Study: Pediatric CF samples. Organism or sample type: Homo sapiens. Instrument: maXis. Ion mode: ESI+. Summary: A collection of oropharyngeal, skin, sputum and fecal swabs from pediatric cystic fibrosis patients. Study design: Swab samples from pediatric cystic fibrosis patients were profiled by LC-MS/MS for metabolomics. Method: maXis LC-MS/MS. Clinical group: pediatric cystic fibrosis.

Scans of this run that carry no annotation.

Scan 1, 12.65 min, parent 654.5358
283.2592:3 309.2790:2 337.1018:100 338.1052:49 339.1091:11 345.1982:3 401.2787:2 651.5507:8 652.5541:6 654.5320:14

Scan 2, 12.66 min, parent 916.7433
115.0726:5 135.1128:9 309.2760:100 310.2773:33 438.2773:6 441.3523:6 582.9174:5 912.6451:7 913.7200:10 914.7156:8

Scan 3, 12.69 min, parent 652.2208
255.2304:5 337.1021:100 338.1054:22 339.1079:2

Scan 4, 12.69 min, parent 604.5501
195.1209:5 219.0579:5 255.2288:100 256.2280:15 261.1169:4 283.2603:13 297.2749:4 337.0996:5 365.1347:11 602.4753:4

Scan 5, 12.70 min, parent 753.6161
253.0742:12 262.2500:12 283.2684:15 471.2984:11 685.4352:13 750.5838:17 750.6254:10 751.5027:16 751.5865:11 753.6090:100

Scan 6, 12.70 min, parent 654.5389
283.2599:3 337.1020:100 338.1071:44 339.1053:9 369.2260:2 651.5462:9 652.5476:6 654.5317:15

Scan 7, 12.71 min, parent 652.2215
255.2273:4 337.1021:100 338.1049:19 339.1088:4

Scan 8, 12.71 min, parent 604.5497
255.2291:100 256.2353:15 257.2321:6 261.1437:5 283.2605:16 284.2656:4 297.2764:4 317.2108:3 365.1331:11 366.1362:3

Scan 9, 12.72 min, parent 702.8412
117.0869:24 175.1288:42 226.9496:18 243.1634:19 307.2602:52 311.2901:37 365.1327:100 389.2492:21 445.2846:20 466.3020:21

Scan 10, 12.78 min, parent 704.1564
175.1288:7 227.1609:6 231.1590:6 233.1736:7 308.2655:7 311.2958:10 365.1327:100 366.1359:9 389.2472:6 563.3694:7

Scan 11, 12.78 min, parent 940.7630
121.0977:9 125.1346:10 147.0439:9 149.1339:9 267.1564:9 283.2588:100 284.2637:35 488.8125:9 777.4398:9 940.7667:35

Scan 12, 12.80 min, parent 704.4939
99.0739:5 291.2118:7 365.1337:100 366.1382:17 387.2291:5 389.2504:5 447.2972:6 505.3307:5 679.4488:6 701.5493:6

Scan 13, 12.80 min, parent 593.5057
147.1106:8 262.2552:12 266.3007:8 267.2039:9 280.2632:9 283.1659:35 284.2632:8 327.3343:9 591.5081:18 593.5080:100

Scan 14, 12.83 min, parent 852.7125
283.2616:100 284.2661:22 327.2925:12 337.1024:41 338.0976:14 539.4199:13 849.6572:23 850.6553:20 850.7646:11 852.7117:37

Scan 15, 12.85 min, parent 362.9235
77.0320:18 105.0297:100 106.0324:43 163.0732:37 164.0758:10 305.0510:5

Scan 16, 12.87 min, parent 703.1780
115.0720:21 117.0860:38 175.1309:18 233.1724:18 307.2635:18 311.2941:18 365.1334:100 505.3316:30 563.3839:19 621.4194:22

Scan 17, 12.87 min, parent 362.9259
90.9725:9 105.0291:100 106.0317:18 158.9602:4 163.0732:29 172.0717:6

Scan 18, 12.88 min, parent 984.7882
139.0717:9 163.1401:11 226.9566:16 247.1657:10 283.2621:100 379.2317:11 868.6639:9 981.7129:13 982.7551:12 984.7944:64

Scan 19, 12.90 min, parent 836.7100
121.0972:25 177.1091:16 184.2117:16 226.9520:24 311.2913:100 621.4203:18 631.4458:15 833.6915:41 834.7577:20 836.7164:22

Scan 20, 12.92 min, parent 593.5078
262.2504:7 281.1293:14 282.3104:8 283.1700:6 311.2012:6 337.1085:7 525.2787:5 545.8798:6 591.4934:14 593.5132:100

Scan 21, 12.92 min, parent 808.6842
149.0933:9 209.1444:9 217.1938:8 261.1418:10 283.2599:100 324.2937:9 411.2929:12 806.6286:10 806.6857:12 808.6906:48

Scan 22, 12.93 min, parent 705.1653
117.0867:16 157.1198:15 175.1322:22 311.2936:19 365.1351:100 366.1356:19 447.2964:11 505.3352:11 563.3744:10 621.4099:12

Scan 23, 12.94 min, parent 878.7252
117.0876:17 282.2056:13 309.2705:11 311.2960:11 361.2381:12 365.1352:20 423.3576:21 583.9069:14 876.5479:11 878.7346:100

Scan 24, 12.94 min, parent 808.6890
273.2171:7 283.2599:100 284.2602:14 326.0087:8 413.3713:8 523.4309:8 550.4034:8 764.7322:8 806.6280:8 808.6801:14

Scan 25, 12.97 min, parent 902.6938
283.2616:24 284.2625:40 309.2774:22 337.1012:29 838.6311:32 861.2532:21 898.7347:37 899.7438:43 900.7263:26 902.7045:100

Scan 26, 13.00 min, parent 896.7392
117.0875:6 142.0724:4 157.1189:5 283.2601:100 284.2626:27 327.2885:7 415.3395:5 893.7189:6 894.6403:5 896.7408:34

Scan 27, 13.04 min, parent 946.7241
137.1279:53 283.2619:58 285.2764:54 351.7531:53 423.3699:56 942.5239:55 942.7947:100 943.7422:88 943.8017:53 944.7006:61

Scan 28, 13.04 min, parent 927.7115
226.9472:14 233.1715:14 309.2794:13 310.2800:22 511.4020:12 923.7501:33 924.7629:16 924.8051:13 925.6958:14 927.7244:100

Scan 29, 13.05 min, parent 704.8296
117.0870:30 175.1293:30 186.1198:22 233.1708:27 311.2907:27 365.1346:100 447.2933:38 505.3332:24 621.4241:24 679.4595:22

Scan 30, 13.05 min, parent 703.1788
117.0867:72 175.1295:74 215.1427:39 233.1711:66 291.2169:38 365.1336:100 447.2920:45 505.3367:54 621.4177:43 679.4595:45

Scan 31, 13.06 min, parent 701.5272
117.0865:81 175.1307:94 233.1727:100 291.2141:41 389.2530:42 447.2889:68 505.3355:56 563.3725:45 621.4212:52 679.4633:72

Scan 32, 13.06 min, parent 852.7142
137.1331:3 177.1092:3 283.2607:100 284.2680:10 285.2646:4 337.0947:5 849.6760:3 849.7029:4 850.6929:5 852.7112:21

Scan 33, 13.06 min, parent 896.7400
159.1147:8 283.2620:100 284.2671:26 327.2935:6 413.3727:6 421.3595:6 544.3669:5 893.7151:5 894.7087:12 896.7373:45

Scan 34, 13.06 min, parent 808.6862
115.0738:3 145.0935:3 226.9488:3 283.2591:100 284.2695:13 415.3412:4 706.5198:3 783.5408:9 789.7263:3 808.6970:12

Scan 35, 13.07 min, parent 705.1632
117.0864:19 175.1296:19 186.1198:22 233.1721:24 365.1339:100 389.2489:18 447.2903:23 505.3333:16 563.3752:15 679.4592:17

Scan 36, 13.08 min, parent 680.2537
337.1028:45 338.1060:9 365.1332:100 366.1378:25 367.1405:2

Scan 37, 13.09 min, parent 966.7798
133.0806:17 137.1286:9 149.1243:8 309.2759:100 310.2852:23 315.2795:13 353.3003:10 486.3892:10 963.7316:11 966.7865:46

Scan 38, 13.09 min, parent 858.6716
87.0415:12 115.0680:18 121.0956:14 175.1330:25 226.9578:11 283.2559:19 423.3697:10 855.7234:14 856.6552:15 858.6665:100

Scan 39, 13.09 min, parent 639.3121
90.9784:8 163.0684:6 301.1668:6 325.1944:100 327.2016:10 329.2010:7 337.0987:40 338.1046:7 353.2496:7 637.5401:14

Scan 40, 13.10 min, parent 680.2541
337.1027:42 338.1064:12 365.1339:100 366.1378:20 367.1396:2

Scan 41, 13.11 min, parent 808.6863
133.0822:7 158.9650:7 161.1326:5 283.2160:7 283.2606:100 284.2643:15 309.2787:6 327.2953:5 493.3874:6 783.1301:5

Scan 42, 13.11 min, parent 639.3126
158.9589:12 227.1263:8 311.2882:8 325.1946:100 326.1994:20 337.1051:69 338.1054:19 353.2457:11 365.1331:10 637.5300:14

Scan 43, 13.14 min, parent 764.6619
158.9579:13 203.1734:13 226.9474:17 283.2617:100 284.2657:43 365.1270:9 706.4664:11 761.5905:25 762.5457:11 762.5994:17

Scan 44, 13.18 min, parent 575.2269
90.9721:10 158.9597:6 200.9512:6 261.1073:53 262.1110:11 320.8580:8 337.1013:100 338.1080:14 365.1330:65 366.1347:21

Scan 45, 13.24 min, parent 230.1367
107.0565:41 108.0539:11 124.0817:100 131.0574:14 148.0822:45 149.0779:42 150.0682:13 172.0837:15 189.1121:20 230.1348:27

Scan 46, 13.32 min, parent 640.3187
325.1958:100 326.2002:26 327.2111:8 337.1036:71 338.1072:17 339.1045:8 365.1434:6 366.1372:7 528.7518:6 539.5162:6

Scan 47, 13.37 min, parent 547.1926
90.9726:3 223.7861:3 233.0736:11 274.9300:3 330.8518:3 337.1035:100 338.1046:27 339.1054:4 340.0833:3 365.1384:4

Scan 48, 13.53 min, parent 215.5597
77.0349:59 105.0271:45 146.9652:37 149.9371:40 160.9891:74 178.9808:40 190.9673:41 194.9700:37 197.0098:100 208.9661:42

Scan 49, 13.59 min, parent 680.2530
337.1021:40 338.1051:11 339.1110:3 365.1342:100 366.1394:21

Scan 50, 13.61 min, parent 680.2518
337.1013:51 338.1035:7 365.1338:100 366.1404:22 367.1402:3

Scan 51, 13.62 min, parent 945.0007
215.9203:39 383.1042:34 694.5955:43 704.5581:36 705.6837:29 840.5139:54 880.5035:30 912.5248:29 940.3312:35 945.0007:100

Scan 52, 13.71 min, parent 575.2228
233.0730:12 259.1097:12 261.1101:49 262.1096:20 337.1022:100 338.1059:25 365.1312:76 366.1457:14 453.8403:10 459.3032:12

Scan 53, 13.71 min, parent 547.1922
133.9648:5 151.9736:5 233.0780:17 261.1017:4 285.0654:4 310.8242:4 337.1039:100 337.1904:7 338.1071:24 417.0860:6

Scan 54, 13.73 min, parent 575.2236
105.0283:7 141.0484:6 149.0590:6 257.0101:7 261.1074:29 337.1009:100 338.1049:21 365.1327:69 366.1383:7 374.8091:7

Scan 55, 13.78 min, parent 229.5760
105.0287:100 105.0648:10 106.0289:10 106.1019:8 113.9581:15 149.0539:41 155.0358:9 187.1520:7 215.0235:19 220.8714:6

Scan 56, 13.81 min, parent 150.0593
77.0328:7 90.9047:10 103.0452:8 105.0296:100 105.0525:7 109.0719:7 125.0421:6 134.0987:7 135.0998:22 136.1026:7

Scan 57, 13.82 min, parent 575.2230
105.0282:8 233.0702:11 261.1082:63 262.1073:7 337.1020:99 338.1104:30 365.1313:100 366.1418:21 448.8475:7 460.9823:7

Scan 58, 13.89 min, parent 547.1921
105.0302:3 147.0224:2 149.0554:2 231.0685:3 233.0762:19 269.1223:2 337.1026:100 337.1773:4 338.1084:25 355.1024:3
